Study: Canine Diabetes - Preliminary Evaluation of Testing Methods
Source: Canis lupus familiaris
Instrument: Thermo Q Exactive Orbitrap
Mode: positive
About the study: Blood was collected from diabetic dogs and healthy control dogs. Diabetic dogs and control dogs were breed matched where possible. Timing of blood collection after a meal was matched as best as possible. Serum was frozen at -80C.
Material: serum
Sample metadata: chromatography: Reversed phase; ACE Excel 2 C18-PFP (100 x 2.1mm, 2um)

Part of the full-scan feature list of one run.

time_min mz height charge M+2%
14.99 108.518 2.6e5 - -
14.99 922.855 1.1e5 1 -
14.99 383.330 9.9e4 - -
14.99 439.382 8.7e4 - -
14.99 122.022 7.4e4 - -
14.99 115.050 7.3e4 - -
15.01 284.910 2.2e5 - -
15.01 102.066 1.3e5 - -
15.03 199.169 4.1e5 - -
15.03 91.008 2.9e5 - -
15.03 111.117 2.1e5 - -
15.05 89.008 4.9e5 - -
15.05 289.273 1.2e5 - -
15.05 92.006 8.2e4 - -
15.05 152.047 7.7e4 - -
15.06 311.254 8.9e4 - -
15.07 89.507 5.4e5 - -
15.07 286.905 8.8e4 - -
15.07 165.983 7.8e4 - -
15.08 299.257 1.4e5 - -
15.08 395.355 8.9e4 - -
15.08 114.518 8.0e4 - -
15.12 349.200 2.5e5 - -
15.12 371.182 2.4e5 - -
15.12 366.226 1.3e5 - -
15.12 92.006 1.2e5 - -
15.13 300.289 3.7e5 - -
15.14 650.438 1.1e5 - -
15.16 91.008 2.8e5 - -
15.17 112.050 1.1e5 - -
15.17 351.328 9.3e4 - -
15.17 280.263 7.4e4 - -
15.18 782.567 7.5e5 - -
15.20 125.096 4.3e5 - -
15.20 110.989 2.9e5 - -
15.20 443.239 2.9e5 1 -
15.20 438.284 2.0e5 - -
15.20 279.158 1.6e5 - -
15.20 111.987 1.1e5 - -
15.20 403.248 8.8e4 - -
15.20 143.106 8.1e4 - -
15.21 111.054 1.3e5 - -
15.24 407.278 7.7e5 1 -
15.24 429.260 4.0e5 1 -
15.24 149.023 2.2e5 - -
15.24 424.304 1.6e5 - -
15.24 538.385 1.4e5 - -
15.24 438.378 1.1e5 - -
15.25 87.092 1.3e5 - -
15.26 734.568 7.3e4 - -
15.28 506.360 9.8e4 - -
15.28 378.333 9.8e4 - -
15.29 356.351 2.8e5 1 -
15.29 338.340 2.3e5 1 -
15.29 159.066 8.6e4 - -
15.31 394.352 1.2e5 1 -
15.33 81.045 3.2e5 - -
15.33 81.520 1.8e5 - -
15.35 91.008 3.4e5 - -
15.35 622.407 2.6e5 1 -
15.37 356.351 2.1e5 - -
15.38 758.568 8.4e5 - -
15.38 756.552 3.3e5 - -
15.38 226.158 1.6e5 - -
15.39 783.571 3.9e5 - -
15.42 350.325 1.8e5 - -
15.43 678.432 1.6e5 1 -
15.43 355.281 8.9e4 - -
15.45 89.507 4.0e5 - -
15.45 759.571 3.9e5 - -
15.45 761.587 3.1e5 1 -
15.45 81.520 1.6e5 - -
15.46 91.008 3.1e5 - -
15.46 100.014 1.8e5 - -
15.46 279.231 1.7e5 - -
15.46 813.684 1.6e5 - -
15.46 335.151 1.6e5 - -
15.46 337.146 8.2e4 - -
15.47 838.630 7.1e5 - -
15.47 836.614 3.3e5 - -
15.47 279.158 1.8e5 - -
15.47 149.023 1.8e5 - -
15.47 429.261 1.2e5 - -
15.48 407.278 1.6e5 1 -
15.48 111.054 1.4e5 - -
15.50 92.006 9.4e4 - -
15.50 420.763 8.2e4 - -
15.51 839.634 3.8e5 - -
15.51 112.049 1.2e5 - -
15.52 89.008 4.6e5 - -
15.52 91.008 3.2e5 - -
15.52 101.034 1.1e5 - -
15.52 114.518 8.9e4 - -
15.55 837.618 1.8e5 - -
15.56 100.011 1.5e5 - -
15.56 91.005 1.1e5 - -
15.58 256.299 8.3e4 - -
15.59 311.293 1.2e5 - -
15.61 89.507 4.3e5 - -
15.63 128.118 3.6e5 - -
